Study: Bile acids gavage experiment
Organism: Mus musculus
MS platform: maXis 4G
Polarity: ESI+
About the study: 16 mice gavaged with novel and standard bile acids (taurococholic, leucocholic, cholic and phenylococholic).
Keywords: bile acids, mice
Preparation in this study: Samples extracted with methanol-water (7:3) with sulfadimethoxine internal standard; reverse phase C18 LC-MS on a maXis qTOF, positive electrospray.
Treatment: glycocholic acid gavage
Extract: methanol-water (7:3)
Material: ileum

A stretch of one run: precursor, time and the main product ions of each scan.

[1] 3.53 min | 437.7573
# over 50%
147.0445; 204.1022; 292.1999
# 15 to 50%
120.0822; 219.1488; 229.1534; 275.1735; 293.2055
# 4 to 15%
110.0727; 129.1032; 136.0754; 143.1181; 148.0461; 157.0955; 159.1103; 175.1192; 183.1489; 184.0745; 185.0919; 197.1302; 205.1056; 211.1463; 221.1288; 232.1363; 274.1882; 276.1770; 294.2125; 298.1741; 314.1822; 314.6919; 323.0913; 331.2088; 428.2616

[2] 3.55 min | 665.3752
# over 50%
219.1359; 229.1182
# 15 to 50%
136.0752; 187.1066; 201.1194; 203.1285; 207.1116; 213.1575; 215.1378; 229.1515; 235.1076; 243.1342; 244.1286; 261.1541; 263.1372; 314.2060; 330.1664; 387.2228; 486.2591; 603.3151; 656.3668; 662.3473; 663.3348; 665.3722
# 4 to 15%
129.1022; 132.1063; 230.1222; 231.1128; 243.1894; 292.1189; 303.1314; 348.1871; 420.2197; 444.2132; 548.2860; 599.3234

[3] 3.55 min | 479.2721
# over 50%
110.0723; 120.0809; 129.1041; 136.0758; 185.1643; 186.1240; 460.2399
# 15 to 50%
84.0831; 86.0984; 130.0854; 147.1147; 156.0780; 159.0934; 169.0982; 170.0576; 187.1084; 201.1211; 203.1021; 203.1418; 204.1356; 213.1613; 214.1231; 215.1375; 217.0861; 230.1124; 235.1077; 244.1654; 249.1296; 249.1606; 261.1295; 277.1581; 314.1372; 467.2629
# 4 to 15%
127.0527; 233.1647; 276.1570

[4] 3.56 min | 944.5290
# over 50%
944.5312
# 4 to 15%
187.1037; 205.0846; 215.1362; 216.0986; 219.1391; 226.1145; 229.1546; 244.1268; 266.1536; 284.1648; 338.1464; 341.2007; 345.1374; 357.2065; 401.2098; 436.1869; 471.2671; 473.2892; 478.2346; 488.2365; 521.2459; 532.2177; 538.1444; 573.2645; 587.2738; 592.3028; 665.2687; 714.3575; 744.3946; 796.3001; 815.4196; 941.4503; 942.4837; 942.5544
# up to 4%
667.6361

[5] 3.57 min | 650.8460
# over 50%
650.8467
# 15 to 50%
230.0771
# 4 to 15%
136.0736; 184.0717; 202.0819; 215.1365; 229.1548; 232.1424; 345.2210; 359.1208; 458.3084; 488.1613; 536.3107; 536.8093; 642.3411
# up to 4%
129.1025; 147.0771; 175.1179; 185.0574; 187.1058; 201.1226; 215.1105; 241.0788; 259.0893; 263.1365; 314.1672; 373.1998; 391.2333; 392.1817; 459.3100; 471.7870; 489.1578; 586.4055; 593.8231; 642.8359; 649.3073

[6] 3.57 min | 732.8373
# over 50%
732.8395
# 15 to 50%
120.0791; 215.1379; 229.1547; 237.1274; 265.1146; 412.1890; 457.2636; 585.3361; 730.3954
# 4 to 15%
102.0559; 147.1148; 219.1327; 229.1151; 243.1028; 243.1252; 244.1274; 261.1185; 344.1841; 363.1863; 371.1606; 371.1940; 373.1977; 387.1645; 391.1633; 447.2100; 458.2671; 459.2812; 486.2200; 486.2545; 504.2381; 527.2325; 560.2723; 599.3061; 729.8643; 731.3199

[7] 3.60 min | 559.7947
# over 50%
131.0816; 159.0773; 274.1010; 297.1545; 315.1654
# 15 to 50%
120.0821; 129.1022; 136.0753; 147.1125; 189.0861; 201.1219; 215.1373; 217.0798; 228.1325; 229.1546; 240.1338; 243.1311; 244.1296; 245.1844; 257.1590; 258.1443; 275.1714; 287.1691; 298.1539; 302.1455; 312.1572; 316.1563; 330.1642; 357.1415; 375.1485; 400.2549; 410.2396; 428.2467; 429.2362; 445.2760; 488.2327

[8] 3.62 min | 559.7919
# over 50%
131.0839; 159.0751; 159.0912; 187.1077; 201.1211; 215.1366; 227.1725; 259.0939; 297.1526; 302.0988; 315.1653; 316.1531
# 15 to 50%
120.0824; 129.1020; 136.0761; 147.1122; 162.0537; 173.0578; 173.1273; 187.1402; 190.0494; 208.0596; 217.0804; 228.1346; 229.1550; 244.1652; 260.1951; 272.1663; 274.1031; 375.1466; 400.2489; 410.2387; 428.2526; 431.1378; 445.2750; 460.3132

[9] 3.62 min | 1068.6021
# over 50%
1068.6067
# 15 to 50%
204.0858; 839.4167
# 4 to 15%
170.8626; 174.0526; 177.0563; 191.0723; 229.1630; 295.1057; 316.0792; 376.2195; 446.1682; 486.2506; 516.3146; 525.2719; 542.2823; 573.1566; 639.3263; 642.1886; 694.2791; 710.7719; 748.3184; 787.3460; 797.4287; 803.3444; 815.3793; 862.3184; 892.4756; 912.4363; 950.4073; 978.5635; 1046.0503; 1065.4718; 1065.5723; 1066.5259; 1066.6025

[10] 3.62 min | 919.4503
# over 50%
399.2033; 628.3359; 919.4518
# 15 to 50%
147.1136; 290.1423; 300.1309; 301.1354; 361.1818; 362.1868; 400.1811; 432.2256; 438.2435; 474.2646; 492.2665; 495.2547; 512.2890; 599.3157; 629.3441; 791.4165; 792.3969; 915.4987; 916.4747; 916.5148; 917.4430; 917.4899
# 4 to 15%
187.1056; 229.1527; 277.1241; 387.1667; 433.2079; 439.2393; 452.2040; 477.2672; 535.2977; 791.3596; 915.4464

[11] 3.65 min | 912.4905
# over 50%
628.3301; 680.3654; 793.4412
# 15 to 50%
155.0807; 207.0694; 243.1242; 244.1283; 245.1225; 263.1440; 279.1346; 287.1378; 294.1827; 315.1649; 318.1461; 323.2063; 330.1637; 334.0934; 351.1954; 359.2177; 368.1872; 386.1989; 438.2377; 443.2453; 455.2213; 499.2870; 545.2843; 567.2731; 568.2858; 662.3469; 681.3557; 765.4429; 766.4573; 775.4297; 793.3688; 794.4477; 910.4436

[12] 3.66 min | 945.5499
# over 50%
945.5511
# up to 4%
147.0761; 186.0979; 187.1067; 208.0638; 213.1579; 227.1024; 229.1583; 231.1646; 246.0874; 249.1195; 271.1393; 318.1798; 371.1784; 373.2007; 389.1820; 390.1716; 413.2024; 427.2164; 432.2099; 444.2265; 471.2503; 498.2948; 498.3358; 499.3291; 541.2811; 611.3459; 623.2657; 651.3051; 698.3250; 714.3563; 942.5051; 943.4296; 943.4675; 943.5166; 943.5640

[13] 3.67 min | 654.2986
# over 50%
203.1029
# 15 to 50%
120.0823; 132.1034; 136.0768; 143.1212; 159.0932; 171.1137; 173.1275; 187.1103; 187.1430; 201.1236; 204.1055; 215.1366; 229.1178; 229.1537; 270.1780; 378.2016; 385.2410
# 4 to 15%
185.1221; 199.1811; 216.1387; 227.1694; 243.1329; 244.0915; 260.1547; 261.1185; 262.1187; 263.1428; 272.1612; 279.1033; 281.1487; 292.1281; 301.1401; 341.2082; 637.2494; 652.3099

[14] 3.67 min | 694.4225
# over 50%
223.1556; 251.1481; 379.2053; 694.4243
# 15 to 50%
110.0747; 120.0824; 129.1010; 177.1018; 187.1078; 203.1380; 214.1508; 215.1353; 227.1024; 242.1486; 245.1218; 333.1900; 355.2341; 361.2028; 362.1804; 380.2085; 426.2710; 492.2930; 563.3318; 692.3425
# 4 to 15%
136.0765; 185.1304; 200.1367; 201.1279; 205.0978; 213.0889; 229.1538; 243.1324; 252.1563; 261.1596; 318.1715; 398.1697

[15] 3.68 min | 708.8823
# over 50%
243.1324; 261.1436; 708.8795
# 15 to 50%
202.1163; 230.1119; 429.1585; 486.2530; 528.2274; 545.2582; 644.3251; 699.8782; 700.3749
# 4 to 15%
132.1000; 187.1057; 201.1213; 213.0896; 215.1414; 228.1366; 229.1163; 231.1112; 244.0926; 244.1359; 299.1702; 314.1716; 316.1507; 357.1716; 360.2087; 391.1578; 446.1806; 487.2576; 496.2749; 529.2432; 627.2941; 643.3337; 643.8284; 707.3779

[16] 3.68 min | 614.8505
# over 50%
201.1214; 229.1163
# 15 to 50%
129.1045; 215.1391; 217.1546; 229.1532; 230.1186; 244.1278; 258.1443; 334.1732; 369.1784; 387.1850; 486.2563; 502.2656
# 4 to 15%
86.0981; 118.0877; 120.0877; 147.0753; 173.1263; 187.1074; 202.1305; 203.1393; 242.1859; 245.1026; 249.1525; 251.1069; 261.1544; 277.1545; 279.0946; 330.1656; 337.1522; 357.2100; 385.1923; 458.2527; 503.2673; 613.2935

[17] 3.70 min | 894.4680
# over 50%
558.3100; 657.3843; 786.4277; 892.4542; 894.4633
# 15 to 50%
147.1135; 187.1428; 215.1380; 316.1827; 344.1830; 411.2595; 429.2708; 489.2572; 530.3112; 559.3094; 639.3655; 658.3768; 787.4105
# 4 to 15%
229.1559; 298.1700; 317.1890; 360.2217; 393.1422; 412.2621; 450.1920; 540.2940; 572.2828; 573.2945; 625.3748; 640.3671; 748.3099; 768.4305; 769.4289; 814.4499; 890.4495; 891.4352

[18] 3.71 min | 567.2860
# over 50%
136.0743; 265.1148; 293.1101; 437.2464
# 15 to 50%
120.0808; 143.1172; 228.1320; 229.1549; 235.1146; 237.1210; 340.1951; 350.1309
# 4 to 15%
86.0978; 110.0715; 137.0822; 171.1118; 193.0942; 201.1226; 207.1201; 215.1356; 221.0902; 229.1195; 231.0957; 238.1259; 266.1185; 268.1650; 292.1223; 294.1139; 300.1867; 306.1570; 331.1223; 351.1310; 419.2366; 438.2501; 485.1970; 550.3268

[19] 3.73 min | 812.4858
# over 50%
215.1393; 467.2593; 580.3457; 598.3557
# 15 to 50%
243.1325; 368.1901; 468.2636; 481.2747; 485.2656; 552.3583; 570.3625; 571.3622; 581.3448; 599.3502; 812.4852
# 4 to 15%
171.1109; 201.1271; 213.1590; 235.1207; 245.1038; 285.1536; 311.1671; 314.2053; 342.2007; 369.1827; 372.1862; 386.2084; 398.2380; 441.2426; 471.2917; 472.1751; 499.2912; 535.3278; 553.3345; 554.3343; 809.4651

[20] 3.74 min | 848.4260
# over 50%
443.2090; 542.2799
# 15 to 50%
328.1834; 429.1977; 543.2820; 848.4323
# 4 to 15%
215.0983; 229.1559; 314.1693; 329.1866; 344.1443; 425.2067; 430.2039; 444.2153; 455.2495; 487.2477; 514.2850; 515.2859; 544.2797; 544.3221; 615.2816; 616.2905; 807.9998; 844.4023; 845.3810; 845.4520; 846.4348

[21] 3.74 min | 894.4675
# over 50%
892.4494; 894.4550
# 15 to 50%
91.0564; 147.0754; 207.0560; 214.1231; 215.1409; 225.1255; 228.0919; 316.1820; 342.1661; 352.0890; 358.1741; 378.1512; 407.1545; 412.2544; 429.2738; 447.2350; 460.2871; 522.3010; 530.2690; 537.2927; 555.2921; 558.3090; 559.3367; 572.3087; 588.3152; 620.2859; 633.3568; 657.3838; 658.3177; 888.9719; 890.4429; 891.4276; 891.5192; 892.4006

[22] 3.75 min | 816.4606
# over 50%
203.1374; 553.3304; 816.4631
# 15 to 50%
243.1329; 351.1991; 356.2151; 456.2772; 554.3411; 598.3492; 599.3521; 715.4001; 715.8907; 716.3895; 754.4471; 812.4849; 813.4874
# 4 to 15%
215.1403; 229.1517; 244.1270; 252.1317; 357.2244; 464.2846; 469.2950; 485.2657; 555.3370; 580.3401; 581.3488; 665.8698; 667.3781; 701.3953; 755.4478; 771.9364; 772.4422; 813.3956; 814.3804; 814.4791

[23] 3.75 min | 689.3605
# over 50%
143.1159; 171.1131; 215.1392; 216.0967; 270.1790; 315.1638
# 15 to 50%
86.0999; 120.0785; 129.1008; 159.0922; 183.1126; 183.1505; 187.1078; 188.0702; 201.1231; 205.0988; 211.1452; 212.1037; 226.1206; 243.1332; 245.0931; 258.1436; 262.1175; 297.1551; 302.1124; 319.1382; 329.1800; 353.2190; 371.2311; 372.1815; 400.2531; 403.1624; 420.1857; 428.2480; 519.2633; 672.3464

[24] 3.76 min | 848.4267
# over 50%
542.2806
# 15 to 50%
185.1628; 215.1041; 429.1961; 443.2119; 514.2678; 543.2848; 845.4061; 845.4801; 846.4352
# 4 to 15%
136.0795; 213.1520; 229.1548; 244.0916; 247.1323; 263.1410; 269.1500; 273.1648; 277.1556; 300.1975; 328.1921; 347.1764; 361.1947; 370.1789; 444.2108; 455.2500; 472.2480; 474.2622; 487.2466; 531.2925; 538.2679; 601.2933; 617.2830; 646.3608; 833.3855; 844.4208

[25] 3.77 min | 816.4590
# over 50%
203.1384; 553.3359; 816.4623
# 15 to 50%
203.1038; 243.1343; 271.1452; 356.2185; 456.2777; 469.3031; 554.3334; 598.3461; 715.3967; 715.8926; 813.4431
# 4 to 15%
187.1088; 213.1538; 215.1378; 229.1494; 244.1306; 302.2077; 351.2027; 357.2196; 384.2172; 464.2857; 485.2647; 569.3359; 667.3747; 668.3279; 700.3688; 716.3963; 754.4381; 771.9322; 772.4359; 813.4933; 814.3856; 814.4258

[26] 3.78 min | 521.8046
# over 50%
120.0821; 143.1185; 171.1136
# 15 to 50%
136.0773; 157.1321; 159.0920; 185.0914; 187.1070; 217.1330; 229.1527; 245.1249; 261.1597; 263.1408; 318.1770; 329.1909; 363.2198; 428.2605; 436.7506
# 4 to 15%
126.0543; 166.0856; 175.1168; 177.0867; 199.1781; 201.1179; 203.1009; 207.1093; 215.1357; 230.1544; 233.1679; 244.1016; 247.1210; 273.1522; 280.1683; 300.1281; 310.1712; 429.2701

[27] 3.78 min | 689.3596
# over 50%
143.1163; 159.0905; 171.1133; 187.1073; 201.1226; 215.1354; 216.0976; 227.1038; 319.1394
# 15 to 50%
86.0991; 120.0825; 159.1135; 183.1489; 187.1401; 199.1095; 215.1106; 217.0862; 226.1189; 229.1519; 243.1311; 245.0834; 245.1301; 251.1496; 262.1186; 270.1792; 294.1816; 297.1539; 315.1568; 329.1813; 371.2258; 400.2555; 420.1895; 428.2591; 438.2658; 504.3105; 537.7814

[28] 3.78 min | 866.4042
# over 50%
866.4076
# 15 to 50%
215.1416; 229.1139; 229.1509; 263.1047; 333.1896; 491.2657; 557.2973
# 4 to 15%
102.0552; 130.0847; 138.0541; 159.0881; 187.1095; 216.0930; 216.1351; 217.0733; 236.1052; 243.1261; 244.1021; 263.1416; 339.1672; 359.1677; 375.1647; 429.2241; 439.1735; 456.2570; 471.2231; 480.2895; 534.2109; 534.2630; 539.2894; 558.2950; 656.3594; 667.4066; 676.2910; 864.4370

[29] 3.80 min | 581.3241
# over 50%
185.1640; 213.1587
# 15 to 50%
312.2268
# 4 to 15%
86.0984; 136.0753; 186.1666; 199.1454; 214.1610; 215.1370; 235.1439; 263.1371; 313.2299; 344.1821; 447.2957

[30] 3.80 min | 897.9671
# over 50%
229.1533
# 15 to 50%
397.2433; 894.4636; 895.5189; 897.9700
# 4 to 15%
120.0789; 187.1060; 217.1159; 230.1544; 245.1848; 263.1382; 287.1272; 302.1477; 338.0810; 373.2050; 398.2460; 470.2574; 472.2742; 490.2580; 505.2359; 531.2524; 532.2504; 533.2527; 534.2525; 567.2879; 679.4197; 682.3788; 683.3957; 715.3775; 728.3606; 882.4326; 893.4608; 895.4268

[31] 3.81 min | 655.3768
# over 50%
147.0767; 471.2539
# 15 to 50%
130.0494; 212.1023; 260.1592; 325.1838; 454.2289; 472.2572; 584.3378
# 4 to 15%
86.0982; 148.0791; 201.1218; 215.1396; 240.0961; 243.1318; 261.1630; 280.1646; 296.1944; 297.1914; 314.2070; 326.1845; 374.2003; 385.2412; 410.2761; 473.2605; 513.3004; 526.2954; 585.3398; 609.3360; 627.3430

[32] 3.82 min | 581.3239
# over 50%
185.1641; 213.1596
# 15 to 50%
136.0751; 235.1407; 312.2263
# 4 to 15%
86.0978; 120.0796; 147.0738; 175.1223; 186.1654; 199.1410; 200.1371; 201.1259; 203.1154; 214.1606; 215.1347; 217.1276; 229.1501; 230.1118; 263.1371; 277.1518; 313.2281; 344.1801; 447.2908

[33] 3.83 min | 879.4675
# over 50%
877.4798; 879.4658
# 15 to 50%
662.3490; 876.4815
# 4 to 15%
180.1081; 185.1649; 203.1030; 213.1582; 215.1387; 229.1526; 277.1232; 330.1616; 369.1264; 381.2106; 445.2505; 446.2565; 462.2515; 471.2552; 513.3058; 514.2772; 516.2989; 533.3125; 559.3289; 631.3236; 632.3273; 651.1678; 656.3570; 659.3427; 663.3248; 663.3746; 715.3477; 716.3777; 717.3771; 760.3802; 875.4951; 877.3388

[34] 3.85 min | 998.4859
# over 50%
998.4868
# 4 to 15%
391.2374; 608.2539; 721.3381
# up to 4%
129.1035; 147.1113; 204.0853; 229.1152; 229.1507; 263.1405; 278.1472; 334.0934; 339.1094; 380.1453; 392.1765; 392.2376; 445.1879; 448.2128; 493.2288; 554.2956; 555.2939; 575.2894; 576.2805; 580.2577; 581.2655; 609.2659; 669.3214; 674.3462; 693.3386; 703.3528; 722.3474; 770.3798; 771.3823; 852.3701; 994.4738; 995.5265

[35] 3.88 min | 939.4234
# over 50%
937.5119
# 15 to 50%
448.2149; 460.2497; 579.2493; 939.4267
# 4 to 15%
214.1176; 215.1383; 218.0987; 226.1218; 229.1531; 230.0792; 245.1296; 329.1416; 333.1172; 334.1378; 334.1783; 361.1672; 413.1837; 452.1806; 458.1995; 462.1711; 477.2080; 480.1916; 486.2479; 534.2416; 546.2477; 551.2540; 557.3137; 562.3353; 563.2030; 580.2839; 581.2495; 587.3148; 693.3013; 788.4260; 808.3170

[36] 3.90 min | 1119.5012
# over 50%
1119.5006
# 4 to 15%
126.0538; 138.0541; 204.0877; 229.1504; 245.1805; 274.0960; 295.1287; 316.1872; 336.1215; 352.1024; 416.1727; 421.2215; 446.1170; 460.2457; 501.2184; 533.2686; 535.2841; 541.2457; 546.2809; 569.2599; 628.3289; 696.3289; 769.4029; 788.4174; 825.3961; 836.3875; 860.3972; 964.4965; 1056.9202; 1068.5675; 1075.2823; 1101.4852; 1116.2129; 1116.5164; 1117.5676

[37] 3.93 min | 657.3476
# over 50%
215.1384; 229.1516; 532.2586
# 15 to 50%
86.0966; 120.0792; 136.0747; 157.1336; 159.0875; 185.1661; 187.1060; 187.1422; 199.1798; 201.1207; 203.1363; 213.1519; 214.1146; 227.1744; 228.1321; 233.1514; 244.1210; 246.0838; 263.1425; 272.1653; 314.2016; 327.2003; 328.2218; 342.2087; 344.1775; 358.1549; 359.1757; 398.2334; 429.2446; 455.2607; 484.2650; 529.2794; 600.3293

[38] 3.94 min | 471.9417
# over 50%
120.0823; 175.1176; 185.1626; 217.1322
# 15 to 50%
86.0979; 116.0702; 129.1015; 183.1482; 185.0922; 187.1440; 201.1215; 211.1433; 213.0851; 213.1562; 228.1333; 229.1166; 229.1543; 245.1277; 326.1699; 328.1668; 329.1590; 346.1734; 360.1528; 443.1895
# 4 to 15%
143.1151; 159.0905; 183.1143; 200.1392; 214.1563; 215.1368; 230.1181; 245.1799; 246.1301; 249.1226; 302.1512; 342.1421

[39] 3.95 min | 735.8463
# over 50%
173.1271; 201.1240
# 15 to 50%
159.0891; 199.1448; 215.1370; 286.1499; 400.1779; 515.2789; 570.2363; 571.2278; 732.3941; 733.4038
# 4 to 15%
115.0870; 171.1520; 174.1315; 186.0883; 187.1023; 202.1282; 207.0681; 217.1140; 229.1168; 229.1531; 233.1477; 245.1327; 248.1409; 263.1421; 287.1526; 314.1646; 358.1535; 386.2044; 398.1808; 400.2315; 472.2522; 563.2563; 630.3008; 718.3311

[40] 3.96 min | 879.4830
# over 50%
242.1488; 484.2737; 647.3362; 760.4218
# 15 to 50%
243.1324; 355.2316; 385.2049; 406.1964; 456.2806; 485.2763; 534.2540; 548.2692; 619.3436; 648.3396; 661.3582; 761.4254; 879.4771
# 4 to 15%
233.1488; 277.1537; 293.1135; 327.2355; 342.2022; 371.1901; 378.1995; 396.2105; 407.1989; 413.2373; 518.2957; 519.2827; 525.2547; 602.3169; 620.3411; 638.3364; 649.3441; 732.4267; 861.4699
